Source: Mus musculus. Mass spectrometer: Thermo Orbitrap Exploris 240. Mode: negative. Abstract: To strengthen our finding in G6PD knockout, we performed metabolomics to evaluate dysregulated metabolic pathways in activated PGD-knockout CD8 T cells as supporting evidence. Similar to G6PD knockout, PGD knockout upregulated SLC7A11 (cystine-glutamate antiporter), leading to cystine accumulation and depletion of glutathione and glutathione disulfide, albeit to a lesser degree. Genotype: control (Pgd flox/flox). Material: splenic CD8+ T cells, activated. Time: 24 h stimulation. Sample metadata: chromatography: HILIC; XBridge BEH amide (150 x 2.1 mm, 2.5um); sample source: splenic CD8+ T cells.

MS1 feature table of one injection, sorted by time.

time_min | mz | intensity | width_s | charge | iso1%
10.40 | 458.105 | 4.6e4 | 10 | 1 | 25
10.40 | 376.073 | 4.1e4 | 23 | - | -
10.42 | 312.094 | 4.8e5 | 8 | 1 | 9
10.42 | 111.020 | 4.5e5 | 4 | - | -
10.42 | 418.000 | 1.0e5 | 12 | - | -
10.42 | 320.080 | 1.0e5 | 8 | - | -
10.42 | 192.034 | 6.1e4 | 15 | - | -
10.42 | 310.997 | 5.2e4 | 12 | - | -
10.42 | 442.111 | 5.2e4 | 12 | 1 | 21
10.42 | 293.069 | 4.8e4 | 8 | - | -
10.44 | 199.969 | 5.1e5 | 11 | 1 | 3
10.44 | 102.020 | 3.4e5 | 7 | - | -
10.44 | 543.015 | 5.4e4 | 12 | - | -
10.44 | 279.027 | 4.2e4 | 6 | - | -
10.44 | 297.973 | 4.0e4 | 8 | - | -
10.44 | 196.061 | 3.5e4 | 14 | - | -
10.46 | 135.030 | 5.9e5 | 5 | - | -
10.46 | 105.019 | 3.9e5 | 12 | - | -
10.46 | 99.006 | 1.7e5 | 10 | - | -
10.46 | 199.098 | 4.1e4 | 9 | - | -
10.48 | 182.057 | 1.4e5 | 6 | - | -
10.48 | 243.062 | 1.4e5 | 7 | 1 | 15
10.48 | 116.035 | 1.1e5 | 6 | - | -
10.48 | 187.072 | 9.5e4 | 8 | - | -
10.48 | 201.113 | 7.6e4 | 9 | - | -
10.48 | 365.180 | 6.1e4 | 8 | 1 | 20
10.48 | 382.941 | 4.3e4 | 6 | - | -
10.50 | 509.146 | 5.6e5 | 12 | 2 | 64
10.50 | 315.094 | 8.2e4 | 9 | - | -
10.50 | 189.077 | 8.0e4 | 8 | - | -
10.50 | 88.040 | 6.2e4 | 6 | - | -
10.50 | 227.694 | 5.8e4 | 9 | - | -
10.50 | 276.053 | 4.9e4 | 4 | - | -
10.51 | 323.079 | 4.9e5 | 8 | 1 | 11
10.51 | 196.011 | 4.7e5 | 9 | 1 | 5
10.51 | 307.140 | 2.0e5 | 7 | 1 | 15
10.51 | 330.040 | 1.7e5 | 15 | 1 | 14
10.51 | 521.033 | 1.6e5 | 14 | - | -
10.51 | 215.067 | 1.6e5 | 6 | - | -
10.51 | 321.156 | 1.4e5 | 6 | 1 | 13
